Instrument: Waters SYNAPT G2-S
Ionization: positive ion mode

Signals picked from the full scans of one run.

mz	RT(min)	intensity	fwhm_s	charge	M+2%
392.817	13.41	4.3e2	11	-	-
130.966	13.41	4.0e2	25	-	-
201.887	13.42	4.9e2	12	-	-
322.891	13.42	3.9e2	13	-	-
159.957	13.44	2.2e3	29	-	-
137.988	13.44	1.6e3	21	-	-
117.935	13.50	5.2e2	18	-	-
112.955	13.50	4.3e2	23	-	-
158.961	13.52	4.3e2	17	-	-
116.951	13.55	5.1e2	30	-	-
276.882	13.55	4.3e2	6	-	-
103.008	13.57	5.4e2	16	-	-
173.983	13.61	5.5e2	20	-	-
209.939	13.62	6.1e2	23	-	-
230.891	13.71	3.8e2	43	-	-
145.030	13.77	6.9e2	44	-	-
127.039	13.96	4.0e2	19	-	-
166.958	14.25	4.4e2	14	-	-
160.964	14.34	3.5e2	27	-	-
160.964	14.68	3.5e2	11	-	-
